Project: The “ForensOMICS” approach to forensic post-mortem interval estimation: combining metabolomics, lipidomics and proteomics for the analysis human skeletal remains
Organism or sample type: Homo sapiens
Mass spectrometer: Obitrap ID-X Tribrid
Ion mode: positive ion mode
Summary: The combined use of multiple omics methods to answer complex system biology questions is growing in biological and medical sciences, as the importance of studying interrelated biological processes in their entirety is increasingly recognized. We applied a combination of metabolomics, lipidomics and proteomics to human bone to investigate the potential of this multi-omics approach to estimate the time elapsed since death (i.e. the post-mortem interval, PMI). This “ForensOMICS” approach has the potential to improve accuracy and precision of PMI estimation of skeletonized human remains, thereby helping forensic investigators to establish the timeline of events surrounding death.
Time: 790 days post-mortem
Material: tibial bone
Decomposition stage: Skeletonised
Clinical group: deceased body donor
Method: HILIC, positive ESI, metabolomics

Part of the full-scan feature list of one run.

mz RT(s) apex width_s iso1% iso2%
568.399 91 1.3e5 3 - -
514.389 91 1.1e5 2 - -
821.568 91 1.1e5 7 - -
611.386 91 1.0e5 2 - -
479.308 91 1.0e5 3 - -
788.607 91 1.0e5 9 - -
858.599 91 9.2e4 5 - -
843.581 91 9.0e4 4 - -
284.206 91 9.0e4 5 - -
964.711 91 8.7e4 6 - -
597.045 91 8.1e4 5 - -
556.440 91 7.7e4 2 - -
842.023 91 7.7e4 5 - -
178.122 91 7.5e4 3 - -
902.124 91 7.4e4 5 - -
793.062 91 7.3e4 3 - -
820.010 91 7.2e4 6 - -
408.368 91 7.1e4 5 - -
261.130 91 6.6e4 3 - -
553.018 91 6.6e4 5 - -
240.180 91 6.5e4 4 - -
866.095 91 6.5e4 5 - -
217.104 91 6.4e4 2 - -
923.635 91 6.2e4 5 67 -
640.737 91 5.8e4 6 - -
505.089 91 5.7e4 3 - -
732.459 91 5.5e4 4 - -
562.342 91 5.2e4 4 - -
173.463 95 1.1e5 3 - -
598.084 95 6.1e4 9 - -
850.248 96 5.6e4 3 - -
832.237 96 3.1e5 2 60 41
563.067 96 2.5e5 3 29 -
552.350 96 2.3e5 3 - -
709.377 96 1.7e5 3 - -
707.491 96 1.5e5 3 - -
621.768 96 1.3e5 3 - -
549.060 96 1.3e5 3 - -
538.009 96 1.3e5 3 - -
582.034 96 1.2e5 3 - -
